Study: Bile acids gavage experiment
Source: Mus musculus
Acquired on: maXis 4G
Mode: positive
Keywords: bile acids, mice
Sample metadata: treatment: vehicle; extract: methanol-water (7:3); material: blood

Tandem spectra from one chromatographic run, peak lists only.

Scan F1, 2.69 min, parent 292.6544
  81.0757[6]
  95.0608[15]
  110.0724[100]
  111.0789[17]
  134.0473[8]
  164.1152[26]
  166.0603[52]
  171.0783[6]
  178.1329[16]
  209.1354[22]
  220.1095[38]
  221.1089[9]
  223.1567[42]
  224.1584[11]
  233.1350[9]
  237.1352[58]
  238.1301[8]
  251.1510[18]

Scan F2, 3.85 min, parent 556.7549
  106.0525[8]
  110.0712[9]
  120.0834[8]
  136.0755[9]
  192.1028[9]
  205.1157[5]
  207.1185[7]
  235.1183[21]
  237.1201[100]
  238.1267[15]
  257.1329[6]
  265.1114[16]
  266.1158[6]
  285.1381[6]
  382.1811[6]
  400.1599[8]
  497.2146[6]
  499.2316[10]

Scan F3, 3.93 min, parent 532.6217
  146.0639[8]
  159.0935[8]
  160.0793[12]
  166.1209[7]
  167.1215[7]
  186.1025[7]
  188.0675[100]
  197.1134[9]
  205.0993[20]
  206.0954[11]
  220.1073[12]
  228.1496[7]
  230.1544[10]
  231.0898[12]
  237.1359[14]
  329.1821[8]
  350.2248[11]
  455.1737[7]

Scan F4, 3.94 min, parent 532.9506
  86.0980[8]
  128.1069[8]
  143.1159[8]
  159.0902[29]
  166.0585[15]
  188.0700[100]
  189.0748[13]
  205.0971[53]
  206.0978[7]
  209.1379[6]
  220.1094[7]
  229.1516[7]
  230.1485[6]
  237.1312[20]
  329.3047[7]
  350.2166[8]
  351.2214[5]
  405.9012[5]

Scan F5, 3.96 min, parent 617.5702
  102.0556[20]
  129.1023[14]
  159.0920[52]
  160.0966[9]
  166.0599[39]
  175.1086[63]
  183.1124[11]
  209.1380[23]
  220.1067[22]
  237.1336[100]
  238.1383[15]
  245.0774[16]
  301.1125[9]
  316.1112[9]
  350.2173[43]
  351.2206[8]
  451.2604[11]
  585.2946[14]

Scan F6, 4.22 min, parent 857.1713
  102.0552[31]
  104.0539[23]
  229.1155[35]
  260.1045[100]
  310.1747[30]
  373.1887[28]
  602.3439[50]
  602.6839[61]
  603.0172[39]
  635.3630[61]
  635.7029[34]
  636.3693[27]
  678.3792[40]
  678.7147[60]
  679.0505[32]
  679.3859[41]
  679.7050[24]
  857.1833[31]

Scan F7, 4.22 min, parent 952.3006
  104.0541[11]
  129.1038[16]
  149.0735[25]
  187.1449[19]
  215.1366[31]
  229.1157[11]
  243.0810[12]
  243.1403[10]
  260.1050[100]
  261.1086[14]
  262.0974[10]
  300.1204[11]
  344.1845[19]
  373.1875[29]
  374.1917[10]
  401.1629[12]
  520.2493[9]
  619.3239[11]

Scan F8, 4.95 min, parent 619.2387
  125.9954[9]
  148.0035[24]
  184.0719[15]
  245.9375[10]
  331.9486[15]
  354.9333[9]
  393.9701[13]
  395.2539[25]
  413.9708[10]
  415.9700[11]
  476.0007[17]
  477.9877[37]
  484.2475[28]
  485.2432[9]
  502.2662[9]
  540.0034[100]
  540.9989[9]
  558.0178[27]

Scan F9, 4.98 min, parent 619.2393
  148.0039[45]
  184.0703[7]
  206.9669[7]
  331.9524[7]
  337.2605[10]
  351.9545[15]
  377.2401[7]
  393.9685[18]
  395.2531[12]
  395.9553[8]
  455.9870[21]
  475.9918[15]
  477.9871[33]
  484.2393[7]
  502.2588[20]
  538.2792[8]
  540.0045[100]
  558.0252[15]

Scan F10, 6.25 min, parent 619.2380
  148.0045[42]
  180.1118[15]
  184.0757[18]
  287.9508[16]
  331.9531[21]
  349.9645[12]
  393.9720[43]
  455.9998[27]
  475.9897[22]
  477.9870[33]
  484.2413[44]
  502.2574[66]
  503.2571[13]
  520.2651[36]
  521.2721[17]
  522.2750[19]
  540.0056[100]
  558.0178[40]

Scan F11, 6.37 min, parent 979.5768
  104.1084[8]
  184.0752[8]
  216.0676[8]
  338.2758[6]
  361.2695[22]
  457.2219[6]
  478.2869[57]
  479.2946[13]
  483.2373[7]
  484.2756[9]
  485.2773[7]
  500.2772[6]
  502.2905[100]
  503.2936[46]
  542.3165[25]
  543.3282[10]
  566.3262[10]
  590.3193[15]

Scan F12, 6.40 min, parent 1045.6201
  104.1082[8]
  184.0725[5]
  520.3386[100]
  521.3422[43]
  522.3453[15]
  523.3481[3]
  542.3215[17]
  543.3272[4]
  544.3354[8]
  545.3453[3]
  1041.6819[6]
  1042.6879[4]

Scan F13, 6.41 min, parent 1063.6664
  104.1086[17]
  184.0727[9]
  483.2480[4]
  520.3381[100]
  521.3417[29]
  522.3461[5]
  542.3195[54]
  543.3223[13]
  544.3370[82]
  545.3406[24]
  546.3462[4]
  623.4393[3]
  1061.6556[12]
  1063.6735[40]

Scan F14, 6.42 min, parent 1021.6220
  104.1084[9]
  184.0753[6]
  520.3391[100]
  521.3448[35]
  522.3417[8]
  523.3416[5]
  542.3188[13]
  543.3245[5]
  544.3359[13]
  545.3542[3]
  566.3242[4]
  568.3287[5]
  590.3161[3]

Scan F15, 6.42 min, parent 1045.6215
  104.1106[19]
  184.0739[14]
  503.3295[6]
  520.3388[100]
  521.3433[49]
  522.3477[15]
  523.3438[4]
  526.3254[5]
  542.3171[24]
  543.3207[7]
  544.3376[48]
  545.3036[4]
  545.3416[22]
  566.3165[7]
  568.3445[10]
  569.3376[5]
  1041.6720[7]
  1042.6741[6]

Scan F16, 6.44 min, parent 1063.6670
  104.1077[21]
  184.0750[6]
  483.2538[6]
  502.3285[5]
  520.3373[100]
  521.3377[27]
  522.3502[4]
  542.3181[63]
  543.3229[16]
  544.3362[70]
  545.3480[19]
  546.3400[4]
  566.3209[10]
  567.3053[3]
  590.3057[4]
  623.4318[3]
  1061.6433[12]
  1063.6719[23]

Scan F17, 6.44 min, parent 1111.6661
  104.1082[64]
  483.2373[9]
  508.2504[7]
  520.3395[36]
  521.3417[9]
  531.2455[13]
  542.3159[100]
  543.3263[19]
  544.3367[86]
  545.3365[18]
  566.3174[50]
  567.3235[17]
  568.3385[96]
  569.3430[41]
  590.3169[68]
  591.3216[18]
  1109.6666[18]
  1111.6594[30]

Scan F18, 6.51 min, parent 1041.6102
  184.0734[61]
  186.0740[4]
  204.0870[5]
  337.2697[4]
  496.3379[100]
  497.3413[39]
  498.3525[6]
  518.3177[27]
  519.3228[7]
  520.3268[3]
  520.3517[4]
  522.2872[5]
  542.3350[5]
  545.3391[5]
  1038.6742[5]
  1039.6853[6]

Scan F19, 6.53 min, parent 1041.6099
  184.0724[78]
  185.0769[6]
  208.0002[5]
  337.2707[8]
  495.3351[6]
  496.3362[100]
  497.3388[29]
  498.3445[5]
  501.3557[5]
  512.2406[5]
  518.3135[29]
  519.3145[10]
  520.3325[9]
  522.2717[16]
  523.2922[8]
  566.2377[6]
  590.2773[5]
  931.3597[5]

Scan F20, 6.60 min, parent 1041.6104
  104.1078[8]
  184.0730[5]
  496.3365[100]
  497.3403[27]
  498.3424[4]
  518.3184[19]
  519.3249[4]
  546.3524[6]

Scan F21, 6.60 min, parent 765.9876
  104.1075[25]
  184.0701[4]
  459.2482[11]
  496.3346[5]
  518.3199[100]
  519.3212[25]
  520.3123[5]

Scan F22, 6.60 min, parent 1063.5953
  104.1076[24]
  184.0718[11]
  459.2454[8]
  478.3266[3]
  496.3364[100]
  497.3403[25]
  518.3174[99]
  519.3258[29]
  520.3212[8]
  568.3394[10]
  569.3229[3]
  570.3489[4]
  599.4277[3]
  991.6543[3]
  1013.6349[4]

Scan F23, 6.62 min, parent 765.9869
  104.1082[15]
  459.2449[13]
  460.2514[3]
  496.3295[3]
  518.3198[100]
  519.3249[24]
  520.3230[6]
  762.9755[3]

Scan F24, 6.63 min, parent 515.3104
  104.1080[31]
  146.9813[6]
  313.2711[5]
  459.2451[100]
  460.2458[8]

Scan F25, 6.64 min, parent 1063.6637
  104.1091[28]
  105.1091[4]
  184.0707[5]
  459.2474[11]
  479.3279[4]
  496.3387[62]
  497.3470[18]
  498.3451[4]
  510.2581[4]
  518.3209[100]
  519.2446[4]
  519.2747[6]
  519.3182[33]
  520.3087[4]
  568.3330[42]
  569.3420[7]
  570.3402[6]
  1063.6743[21]

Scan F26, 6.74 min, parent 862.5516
  104.1073[28]
  184.0737[10]
  363.8787[3]
  485.2595[15]
  486.1963[4]
  486.2715[11]
  524.2515[4]
  544.2557[4]
  544.3343[100]
  545.3436[23]
  741.1473[3]

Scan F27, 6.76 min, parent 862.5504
  104.1082[43]
  184.0679[8]
  342.3294[4]
  485.2618[25]
  486.2627[7]
  518.3038[3]
  522.3476[6]
  544.3343[100]
  545.3416[23]
  546.3420[9]
  568.3237[3]

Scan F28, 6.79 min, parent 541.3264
  86.0975[5]
  104.1074[40]
  105.1097[3]
  146.9790[6]
  339.2884[4]
  485.2618[100]
  486.2625[8]

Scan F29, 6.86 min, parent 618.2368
  148.0030[100]
  184.0737[37]
  269.9348[29]
  270.9814[30]
  289.9380[26]
  331.9529[40]
  337.2636[27]
  393.2310[36]
  393.9694[25]
  395.2499[30]
  435.2661[26]
  484.2468[52]
  502.2610[30]
  503.2566[32]
  504.2659[32]
  520.2695[27]
  540.0005[68]
  558.0144[73]

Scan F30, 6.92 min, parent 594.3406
  107.0874[9]
  119.0844[9]
  124.9996[8]
  126.0207[8]
  184.0723[100]
  184.1175[7]
  189.0761[7]
  194.9974[9]
  200.1355[7]
  208.0603[10]
  213.1621[7]
  234.0707[8]
  265.2489[7]
  313.2786[7]
  337.2487[27]
  353.2408[10]
  453.3217[14]
  462.2608[28]

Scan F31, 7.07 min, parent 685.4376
  184.0712[5]
  343.2215[6]
  365.1310[8]
  365.2050[100]
  366.2065[23]
  366.2451[3]
  367.2227[17]

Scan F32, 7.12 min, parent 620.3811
  135.0030[7]
  148.0036[6]
  184.0727[100]
  185.0760[12]
  267.9363[5]
  333.9474[7]
  349.9750[5]
  352.9446[8]
  393.9728[6]
  395.2577[6]
  413.9767[5]
  415.9706[6]
  416.9499[8]
  455.9844[8]
  457.9764[7]
  477.9964[17]
  540.0050[38]
  558.0067[10]

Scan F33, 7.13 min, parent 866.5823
  104.1072[8]
  122.1069[6]
  146.9831[20]
  181.0761[7]
  184.0745[19]
  295.1419[6]
  337.2669[6]
  349.1895[5]
  412.9509[6]
  418.1081[5]
  487.2759[17]
  546.2701[7]
  546.3516[100]
  547.3560[29]
  548.3468[7]
  572.2545[6]
  572.3307[6]
  624.7093[6]

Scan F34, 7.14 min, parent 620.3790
  148.0079[10]
  184.0722[100]
  185.0806[9]
  238.9945[7]
  289.9421[11]
  331.9505[10]
  351.9662[7]
  352.9418[7]
  393.9739[11]
  395.2568[9]
  396.2590[7]
  475.9966[10]
  477.9986[16]
  484.2521[18]
  540.0085[46]
  541.0173[9]
  558.0183[21]
  559.0189[8]

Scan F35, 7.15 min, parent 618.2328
  111.0428[11]
  146.9800[16]
  148.0025[39]
  184.0717[100]
  209.0770[12]
  217.1211[14]
  225.1056[11]
  239.0846[11]
  245.9257[18]
  248.9796[11]
  311.2520[12]
  415.9745[34]
  457.9774[13]
  477.9914[34]
  484.2526[31]
  520.2684[18]
  540.0023[41]
  558.0057[36]

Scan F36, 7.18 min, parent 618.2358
  109.1047[12]
  123.9965[13]
  148.0035[35]
  161.9227[11]
  184.0723[100]
  185.0815[10]
  269.9366[11]
  293.2162[11]
  339.2940[14]
  463.2842[11]
  464.2704[14]
  477.9790[24]
  520.2559[12]
  521.2728[18]
  536.2656[17]
  538.2669[11]
  539.9980[46]
  558.0281[11]

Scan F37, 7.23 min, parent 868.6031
  104.1072[38]
  184.0694[14]
  487.2788[21]
  488.2801[8]
  489.2793[3]
  524.3719[5]
  546.3482[100]
  547.3565[30]
  548.3548[9]

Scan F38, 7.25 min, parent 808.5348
  104.1078[17]
  105.1115[4]
  184.0730[19]
  487.2797[10]
  524.3826[5]
  546.3525[100]
  547.3522[21]
  548.3448[3]
  804.5521[3]
  806.5530[4]

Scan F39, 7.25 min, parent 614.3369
  86.0985[6]
  104.1054[35]
  146.9795[18]
  164.9905[8]
  188.0047[5]
  195.1111[6]
  227.1839[7]
  337.2503[13]
  341.3036[11]
  404.0103[6]
  462.2623[19]
  465.2442[6]
  487.2798[100]
  488.2818[19]
  490.2279[5]
  502.2681[6]
  546.3579[34]
  547.3672[12]

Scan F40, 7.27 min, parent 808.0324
  104.1065[14]
  184.0733[39]
  487.2802[4]
  524.3944[4]
  546.3485[100]
  547.3527[26]
  548.3572[6]
  745.4785[4]
  746.4449[3]
  804.5673[9]
  805.5532[5]

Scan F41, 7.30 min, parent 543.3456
  104.1083[55]
  146.9804[8]
  487.2795[100]
  488.2779[11]

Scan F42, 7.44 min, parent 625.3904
  84.0470[4]
  106.0493[4]
  137.0545[5]
  183.9598[4]
  184.0737[100]
  190.0146[4]
  230.9676[4]
  232.9951[5]
  242.2931[5]
  269.2461[5]
  310.9377[5]
  377.1977[4]
  413.9702[8]
  482.3410[5]
  540.0065[11]
  558.0154[6]
  622.0286[79]
  623.0404[16]

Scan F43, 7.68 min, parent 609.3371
  111.0427[5]
  124.0421[5]
  124.9336[4]
  124.9875[4]
  135.0070[8]
  155.0099[7]
  184.0221[4]
  184.0716[62]
  185.0773[5]
  270.9655[5]
  299.8840[5]
  325.1006[5]
  337.2504[5]
  363.8895[4]
  508.2557[6]
  609.3428[100]

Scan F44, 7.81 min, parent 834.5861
  89.0597[6]
  91.0598[9]
  104.1105[7]
  140.0645[6]
  184.0722[100]
  185.0764[24]
  207.9936[11]
  249.1683[7]
  364.2636[5]
  478.3643[7]
  492.8615[6]
  675.5831[6]
  831.5650[7]

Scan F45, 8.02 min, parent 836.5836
  86.0983[11]
  133.0850[10]
  135.0020[12]
  146.9841[7]
  147.0935[10]
  173.1447[6]
  175.0777[9]
  184.0039[7]
  184.0721[100]
  185.0771[20]
  207.9894[8]
  270.9815[7]
  382.2468[6]
  435.2246[8]
  651.4349[6]
  651.5275[6]
  695.4882[7]
  795.4454[6]

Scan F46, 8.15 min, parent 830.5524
  146.9807[36]
  147.0989[6]
  148.1066[5]
  181.0849[6]
  184.0731[100]
  185.0752[21]
  258.1095[5]
  304.2652[7]
  306.9817[5]
  314.9962[5]
  339.2849[10]
  341.3101[7]
  355.0670[5]
  452.2843[5]
  647.5146[8]
  649.5139[5]
  772.5138[6]
  830.5536[8]

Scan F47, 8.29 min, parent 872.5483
  89.0601[14]
  101.0594[7]
  103.0771[6]
  133.0815[10]
  163.1156[6]
  178.1130[8]
  184.0734[100]
  217.0120[6]
  217.1798[8]
  360.3716[7]
  630.4315[7]
  795.1489[6]
  812.4882[6]

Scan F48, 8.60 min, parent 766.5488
  120.9642[4]
  133.0880[10]
  135.0068[3]
  147.1017[10]
  157.1261[3]
  161.0161[3]
  164.0056[6]
  177.1078[5]
  184.0739[100]
  185.0789[17]
  186.0829[5]
  206.1483[4]
  240.1588[4]
  251.1282[3]
  288.9853[4]
  341.3045[5]
  566.2733[4]
  629.5414[4]

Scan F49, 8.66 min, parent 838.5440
  89.0646[5]
  147.0991[11]
  161.1193[5]
  175.0926[4]
  177.1080[13]
  184.0735[100]
  205.1433[5]
  265.0999[6]
  266.2607[4]
  307.2917[4]
  339.2965[4]
  366.2517[5]
  386.2750[6]
  408.1463[5]
  490.3081[4]
  530.3703[5]
  667.3676[4]

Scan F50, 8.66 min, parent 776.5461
  86.0947[5]
  103.0761[9]
  121.0952[7]
  146.9795[5]
  157.1253[5]
  159.1384[5]
  177.1079[9]
  184.0726[100]
  185.0754[11]
  187.1096[5]
  191.1300[16]
  213.1063[9]
  275.1891[5]
  389.2014[8]
  413.3047[10]
  493.2563[5]
  571.5002[7]
  597.4934[7]

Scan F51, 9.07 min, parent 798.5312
  89.0589[4]
  103.0761[5]
  133.0848[20]
  146.9807[7]
  147.0983[5]
  161.1090[5]
  164.0118[5]
  177.1086[7]
  184.0742[100]
  191.1296[11]
  193.0753[5]
  199.0956[11]
  205.1381[5]
  213.1084[8]
  320.1769[5]
  338.1859[5]
  367.7540[5]
  414.9506[6]

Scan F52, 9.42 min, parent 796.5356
  89.0599[8]
  101.0580[7]
  117.0888[9]
  133.0849[33]
  145.1247[7]
  147.1036[11]
  161.1171[13]
  177.1090[11]
  184.0730[100]
  185.0791[10]
  191.1280[23]
  205.1393[9]
  263.1869[14]
  267.1229[7]
  311.2095[7]
  321.2054[6]
  389.2320[6]
  531.2510[8]

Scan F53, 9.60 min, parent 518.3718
  123.0458[6]
  135.0036[6]
  193.0921[5]
  200.9540[7]
  244.9741[11]
  305.1302[31]
  306.1310[13]
  315.0026[10]
  361.1908[100]
  362.1970[19]
  417.2538[27]
  418.2540[14]
  418.2932[8]
  419.2651[7]
  473.3076[9]
  474.3257[5]

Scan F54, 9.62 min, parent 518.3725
  119.0079[5]
  132.0983[5]
  135.0041[14]
  173.0355[5]
  175.0303[5]
  181.0851[5]
  249.0669[5]
  293.1368[4]
  295.1440[5]
  305.1300[66]
  306.1273[9]
  361.1282[5]
  361.1904[100]
  362.1986[43]
  364.2075[5]
  417.2542[54]
  418.2594[18]
  419.2642[5]

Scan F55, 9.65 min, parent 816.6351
  86.0957[4]
  89.0609[10]
  103.0759[4]
  127.0768[3]
  133.0865[16]
  135.0050[6]
  147.1024[15]
  177.1125[9]
  184.0722[100]
  185.0730[4]
  191.1292[9]
  205.1432[8]
  214.1171[4]
  293.1916[6]
  812.5167[5]
  814.5201[4]
  814.5585[7]

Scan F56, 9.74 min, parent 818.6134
  89.0615[13]
  103.0792[9]
  129.0920[9]
  133.0892[15]
  159.1378[8]
  177.1151[10]
  184.0725[84]
  189.1460[8]
  191.1246[21]
  205.1412[6]
  206.1410[11]
  226.9480[11]
  241.1334[7]
  360.3221[6]
  417.2387[9]
  481.2798[100]
  482.2816[39]
  483.2887[6]

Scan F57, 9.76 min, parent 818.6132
  101.0573[8]
  103.0750[14]
  133.0851[17]
  147.1010[13]
  161.1098[7]
  177.1124[29]
  184.0731[86]
  185.0719[17]
  191.1251[26]
  235.1534[7]
  257.1380[10]
  329.1920[7]
  360.3094[9]
  383.1718[8]
  481.2812[100]
  482.2783[11]
  483.3002[8]
  814.5333[7]

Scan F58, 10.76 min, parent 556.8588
  135.0050[28]
  137.0559[39]
  158.9614[30]
  169.0452[28]
  179.0711[27]
  200.9581[25]
  206.1104[27]
  209.0795[27]
  211.0978[48]
  216.9206[62]
  221.1409[28]
  226.9514[100]
  297.1319[25]
  352.9036[46]
  487.2234[27]
  554.3022[31]
  554.4369[25]
  555.3265[30]

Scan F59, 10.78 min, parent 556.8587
  90.9804[42]
  158.9640[100]
  193.0947[66]
  197.1199[56]
  209.1133[40]
  216.0077[36]
  216.9263[80]
  217.0976[50]
  226.9490[74]
  246.2330[52]
  311.1500[53]
  313.1707[40]
  325.1593[45]
  384.1684[41]
  441.3545[37]
  555.2718[40]

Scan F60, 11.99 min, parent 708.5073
  135.0044[7]
  284.9857[5]
  291.1559[8]
  437.2061[4]
  495.2646[55]
  496.2669[18]
  551.3293[91]
  552.3323[26]
  553.3376[6]
  554.3661[5]
  571.2427[5]
  607.3891[100]
  608.3917[44]
  609.3986[5]
  663.4542[61]
  664.4577[39]
  665.4566[10]
  708.5114[8]

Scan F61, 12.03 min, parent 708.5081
  439.2023[7]
  440.2038[3]
  495.2647[68]
  496.2659[26]
  497.2576[4]
  551.3288[100]
  552.3289[33]
  553.3409[5]
  607.3908[89]
  608.3937[45]
  609.3971[9]
  663.4528[71]
  664.4555[30]
  665.4634[8]

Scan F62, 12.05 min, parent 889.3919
  90.9769[9]
  158.9642[67]
  169.1231[6]
  198.0465[7]
  213.1094[5]
  226.9488[100]
  227.7818[6]
  258.0757[6]
  339.0733[5]
  670.6553[6]
  685.4217[13]
  686.4431[10]
  753.3260[5]

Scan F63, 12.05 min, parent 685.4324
  685.4346[100]

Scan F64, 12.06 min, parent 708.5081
  439.2020[7]
  495.2654[57]
  496.2674[17]
  551.3275[99]
  552.3308[38]
  553.3350[9]
  607.3906[100]
  608.3945[44]
  609.3992[10]
  663.4550[77]
  664.4582[36]
  665.4592[11]

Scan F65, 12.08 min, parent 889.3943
  90.9788[10]
  158.9632[62]
  191.0788[5]
  205.1255[5]
  221.0791[6]
  226.9510[100]
  229.0996[8]
  252.8813[5]
  269.1728[5]
  397.0568[6]
  427.2413[6]
  448.0257[5]
  499.1336[5]
  551.1608[5]
  616.3811[6]
  685.4280[14]
  686.4448[10]

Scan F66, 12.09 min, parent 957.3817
  158.9615[13]
  195.1005[7]
  226.9500[100]
  237.1124[7]
  253.1369[5]
  293.1339[37]
  293.1624[11]
  294.1743[7]
  294.9363[23]
  295.1163[15]
  295.1483[82]
  296.1541[23]
  297.0281[5]
  297.1292[6]
  319.1108[5]
  385.0549[5]
  685.4342[21]
  686.4246[7]

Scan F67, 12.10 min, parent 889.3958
  90.9770[11]
  158.9637[38]
  191.1517[6]
  225.1150[7]
  226.9522[100]
  228.1327[6]
  231.0916[7]
  335.2023[8]
  353.1070[6]
  497.1287[6]
  577.5226[7]
  685.4367[10]
  686.4429[5]

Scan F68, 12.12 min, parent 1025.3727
  193.0831[10]
  219.0959[5]
  226.9508[100]
  227.9473[8]
  229.0725[5]
  237.1211[6]
  359.1768[5]
  361.1887[5]
  361.2398[8]
  362.9261[9]
  363.1378[5]
  363.1754[9]
  365.1306[10]
  365.1931[12]
  366.1369[4]
  367.1818[14]
  406.1578[4]
  685.3547[5]

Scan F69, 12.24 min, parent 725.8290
  270.9810[3]
  685.4368[100]
  686.4375[41]
  687.4423[14]

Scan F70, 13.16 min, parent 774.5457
  141.0698[3]
  164.0073[14]
  184.0739[100]
  185.0744[6]
  226.9481[4]
  307.2963[4]
  385.2731[23]
  386.2787[6]
  392.2887[5]
  633.5037[4]
  635.5389[4]
  731.5067[12]
  732.4965[4]
  756.5504[3]
  757.5642[5]

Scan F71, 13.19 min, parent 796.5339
  146.9808[11]
  164.0121[16]
  184.0725[100]
  185.0724[6]
  307.2968[7]
  385.2783[7]
  390.3037[6]
  445.2615[6]
  613.4774[22]
  614.4801[7]
  653.5453[14]
  655.5732[9]
  737.4726[16]
  738.4849[9]
  755.5021[11]
  756.5041[8]
  780.5524[8]
  796.5374[26]

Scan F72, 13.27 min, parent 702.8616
  158.9630[13]
  226.9502[100]
  227.9517[6]
  294.9381[6]
  362.9223[17]
  430.9107[10]

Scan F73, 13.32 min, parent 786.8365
  86.0948[5]
  95.0873[6]
  125.0033[5]
  158.9653[7]
  174.9464[6]
  184.0738[100]
  200.9503[16]
  226.9505[35]
  227.9553[7]
  308.8943[5]
  310.9173[16]
  378.9134[16]
  514.8838[9]
  542.8457[5]
  649.5018[7]
  722.4833[5]
  729.4862[6]
  784.5562[6]

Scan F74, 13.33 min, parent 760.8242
  147.0894[5]
  148.9585[5]
  181.0815[6]
  184.0737[100]
  191.1290[4]
  194.9953[5]
  216.9195[13]
  219.0601[5]
  226.9512[16]
  262.8749[5]
  280.8892[9]
  306.8984[5]
  352.8995[6]
  418.8776[4]
  423.9101[5]
  491.8151[4]
  509.8782[4]
  758.5670[4]
